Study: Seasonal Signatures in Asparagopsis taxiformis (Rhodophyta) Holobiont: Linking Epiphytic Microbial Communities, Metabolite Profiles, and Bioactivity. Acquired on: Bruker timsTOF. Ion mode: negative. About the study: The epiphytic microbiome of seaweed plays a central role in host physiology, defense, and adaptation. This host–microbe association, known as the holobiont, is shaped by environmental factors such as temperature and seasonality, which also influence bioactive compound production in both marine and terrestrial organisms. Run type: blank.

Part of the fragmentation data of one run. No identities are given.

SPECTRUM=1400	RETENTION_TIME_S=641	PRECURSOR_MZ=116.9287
m/z       Rel. Int.
100.9262  35
115.2545  4
116.9285  100

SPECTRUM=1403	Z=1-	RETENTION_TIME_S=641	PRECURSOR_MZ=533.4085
m/z       Rel. Int.
473.3859  100
474.3873  31
475.3881  5

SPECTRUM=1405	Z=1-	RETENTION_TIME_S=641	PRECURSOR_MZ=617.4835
m/z       Rel. Int.
363.1830  84
364.1871  36
365.1817  7
531.3740  87
532.3743  44
533.3702  8
537.3574  5
601.4482  100
602.4531  33
603.4507  19
617.4805  33

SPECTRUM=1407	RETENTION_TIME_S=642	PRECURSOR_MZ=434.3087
m/z       Rel. Int.
139.0217  100
222.8205  54
312.2928  46

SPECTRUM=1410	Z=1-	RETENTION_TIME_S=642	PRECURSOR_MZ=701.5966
m/z       Rel. Int.
641.5729  100
642.5760  50
643.5770  10

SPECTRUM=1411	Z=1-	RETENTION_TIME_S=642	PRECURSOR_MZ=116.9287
m/z       Rel. Int.
100.9261  38
116.9286  100

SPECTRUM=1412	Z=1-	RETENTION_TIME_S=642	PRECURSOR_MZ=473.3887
m/z       Rel. Int.
219.0877  9
220.0896  6
387.2654  6
387.2804  5
457.3510  11
458.3564  5
473.3863  100

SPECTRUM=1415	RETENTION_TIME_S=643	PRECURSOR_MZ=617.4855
m/z       Rel. Int.
235.9148  9
363.1850  100
364.1885  42
365.1789  6
531.3717  73
532.3765  44
533.3807  12
601.4515  70
602.4515  28
603.4551  13
617.4822  44

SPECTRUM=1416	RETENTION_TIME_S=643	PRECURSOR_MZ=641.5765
m/z       Rel. Int.
161.1023  7
254.2531  6
387.2805  8
641.5715  100

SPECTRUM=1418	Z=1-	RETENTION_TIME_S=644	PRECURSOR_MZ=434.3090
m/z       Rel. Int.
139.0219  100
140.0235  52
312.2917  49

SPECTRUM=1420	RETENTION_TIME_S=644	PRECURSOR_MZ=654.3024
m/z       Rel. Int.
112.9859  83
118.9933  6
139.0207  25
145.0279  5
162.9835  15
171.0054  6
189.0190  8
195.0210  4
221.0064  3
312.2919  100
313.2927  18
434.3083  4
435.3100  4
608.3351  3

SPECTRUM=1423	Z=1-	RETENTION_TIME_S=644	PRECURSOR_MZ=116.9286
m/z       Rel. Int.
100.9264  46
116.9285  100

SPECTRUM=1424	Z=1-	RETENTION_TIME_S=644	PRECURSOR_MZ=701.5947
m/z       Rel. Int.
641.5729  100
642.5757  54
643.5762  14

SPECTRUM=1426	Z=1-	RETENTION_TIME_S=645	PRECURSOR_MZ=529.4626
m/z       Rel. Int.
527.4487  6
529.4634  100

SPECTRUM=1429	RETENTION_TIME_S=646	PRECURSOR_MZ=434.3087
m/z       Rel. Int.
220.4677  39
312.2927  100

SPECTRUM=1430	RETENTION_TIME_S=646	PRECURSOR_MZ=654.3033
m/z       Rel. Int.
112.9856  36
116.9303  5
118.9923  34
119.9958  8
139.0215  22
145.0285  10
162.9828  100
189.0212  5
312.2921  95
313.2955  28
314.2990  4
434.3050  5
484.3070  9
534.3041  5

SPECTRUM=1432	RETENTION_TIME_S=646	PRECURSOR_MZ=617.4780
m/z       Rel. Int.
254.1766  10
363.1854  88
364.1865  32
365.1814  6
531.3734  43
532.3752  35
533.3724  11
601.4515  100
602.4510  33
617.4838  32

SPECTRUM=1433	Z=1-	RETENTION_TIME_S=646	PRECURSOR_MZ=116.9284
m/z       Rel. Int.
100.9261  42
116.9287  100

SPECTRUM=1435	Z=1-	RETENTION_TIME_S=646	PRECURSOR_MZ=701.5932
m/z       Rel. Int.
641.5733  100
642.5753  52
643.5768  13

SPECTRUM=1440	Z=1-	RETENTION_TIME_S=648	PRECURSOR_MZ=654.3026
m/z       Rel. Int.
112.9850  17
118.9927  67
119.9941  3
139.0219  7
162.9825  100
312.2914  68
313.2926  14

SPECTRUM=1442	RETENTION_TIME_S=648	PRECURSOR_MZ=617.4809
m/z       Rel. Int.
363.1840  100
364.1858  29
365.1788  8
381.1909  5
531.3357  6
531.3714  78
532.3756  24
533.3696  8
601.4497  69
602.4534  44
603.4568  15
617.4813  34

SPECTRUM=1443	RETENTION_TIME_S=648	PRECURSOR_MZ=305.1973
m/z       Rel. Int.
145.0698  19
219.0871  100
220.0873  30
221.0838  21
289.1681  54
290.1652  27
305.1999  52

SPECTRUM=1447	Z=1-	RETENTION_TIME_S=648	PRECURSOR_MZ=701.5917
m/z       Rel. Int.
641.5724  100
642.5753  52
643.5739  14

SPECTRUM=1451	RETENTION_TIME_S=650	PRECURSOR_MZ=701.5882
m/z       Rel. Int.
641.5729  100
642.5750  54
643.5758  12

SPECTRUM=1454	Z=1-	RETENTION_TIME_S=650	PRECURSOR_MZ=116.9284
m/z       Rel. Int.
100.9260  44
116.9286  100

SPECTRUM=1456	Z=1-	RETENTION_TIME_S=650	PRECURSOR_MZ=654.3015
m/z       Rel. Int.
112.9853  8
116.9297  4
118.9929  65
139.0202  10
162.9826  100
163.9859  5
165.0135  4
189.0188  3
312.2909  55
313.2972  15
534.3033  4

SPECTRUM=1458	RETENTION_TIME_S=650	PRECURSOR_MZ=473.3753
m/z       Rel. Int.
219.0886  100
353.3121  37
387.2730  67
388.2792  67
457.3474  72
457.3621  52

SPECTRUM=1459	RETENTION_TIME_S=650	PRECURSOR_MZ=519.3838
m/z       Rel. Int.
219.0847  7
473.3850  100
474.3857  43

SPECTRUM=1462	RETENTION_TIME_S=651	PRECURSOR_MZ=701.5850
m/z       Rel. Int.
641.5727  100
642.5761  51
643.5767  11

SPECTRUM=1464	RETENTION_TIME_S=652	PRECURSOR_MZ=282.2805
m/z       Rel. Int.
281.2485  100

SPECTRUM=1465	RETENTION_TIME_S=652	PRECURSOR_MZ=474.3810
m/z       Rel. Int.
219.0866  100
221.0835  75
387.2763  69
457.3507  92
458.3654  44
459.3442  34

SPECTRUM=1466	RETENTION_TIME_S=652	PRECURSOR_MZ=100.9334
m/z       Rel. Int.
100.9331  100

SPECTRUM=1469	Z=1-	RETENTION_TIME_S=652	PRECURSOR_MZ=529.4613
m/z       Rel. Int.
527.4492  6
529.4626  100

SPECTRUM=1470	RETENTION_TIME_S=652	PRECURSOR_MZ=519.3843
m/z       Rel. Int.
189.0581  6
387.2734  4
460.3328  4
473.3845  100
474.3888  40
474.4206  4
475.3820  5

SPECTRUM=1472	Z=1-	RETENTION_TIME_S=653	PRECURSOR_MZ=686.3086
m/z       Rel. Int.
641.5734  100
642.5760  28

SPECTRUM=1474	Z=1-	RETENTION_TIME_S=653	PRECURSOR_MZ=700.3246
m/z       Rel. Int.
312.2906  6
641.5739  100
642.5770  28

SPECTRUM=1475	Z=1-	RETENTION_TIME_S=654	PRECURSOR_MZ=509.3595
m/z       Rel. Int.
363.1862  100
433.2641  72

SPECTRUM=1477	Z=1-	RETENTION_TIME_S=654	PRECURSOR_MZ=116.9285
m/z       Rel. Int.
100.9258  34
116.9287  100

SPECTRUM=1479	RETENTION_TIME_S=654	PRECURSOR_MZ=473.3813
m/z       Rel. Int.
219.0887  10
387.2738  5
457.3530  11
473.3844  100

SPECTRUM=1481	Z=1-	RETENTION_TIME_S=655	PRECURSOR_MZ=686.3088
m/z       Rel. Int.
134.8947  6
312.2942  5
476.2767  4
641.5299  4
641.5741  100
642.5726  37
643.5581  3

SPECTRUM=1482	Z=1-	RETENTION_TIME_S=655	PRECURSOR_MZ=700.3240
m/z       Rel. Int.
312.2910  8
641.5736  100
642.5756  28

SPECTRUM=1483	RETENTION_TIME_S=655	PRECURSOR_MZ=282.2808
m/z       Rel. Int.
185.0814  100

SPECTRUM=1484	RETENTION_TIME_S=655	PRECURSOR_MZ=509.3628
m/z       Rel. Int.
126.9040  42
363.1840  100

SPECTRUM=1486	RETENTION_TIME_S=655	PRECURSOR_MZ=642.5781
m/z       Rel. Int.
387.2784  13
642.5818  100

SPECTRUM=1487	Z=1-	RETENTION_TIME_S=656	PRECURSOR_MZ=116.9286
m/z       Rel. Int.
100.9259  54
116.9285  100

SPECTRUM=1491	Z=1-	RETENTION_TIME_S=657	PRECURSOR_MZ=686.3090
m/z       Rel. Int.
100.0046  3
125.0609  3
312.2909  9
313.2947  4
391.0175  4
454.3336  3
641.5735  100
642.5773  40
643.5850  3

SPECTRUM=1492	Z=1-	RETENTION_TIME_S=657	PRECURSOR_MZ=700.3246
m/z       Rel. Int.
312.2914  11
641.5738  100
642.5760  32

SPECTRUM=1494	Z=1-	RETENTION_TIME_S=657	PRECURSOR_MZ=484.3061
m/z       Rel. Int.
312.2890  100

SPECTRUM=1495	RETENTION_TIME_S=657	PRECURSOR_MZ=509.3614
m/z       Rel. Int.
363.1905  97
364.1869  100
433.2645  66

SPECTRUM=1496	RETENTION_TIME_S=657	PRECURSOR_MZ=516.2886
m/z       Rel. Int.
473.3737  100

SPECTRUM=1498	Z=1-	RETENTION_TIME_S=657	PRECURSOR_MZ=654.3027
m/z       Rel. Int.
118.9925  5
145.0274  10
162.9831  10
168.9908  4
171.0083  8
189.0181  24
312.2905  100
313.2955  24
484.3060  36
485.3048  10
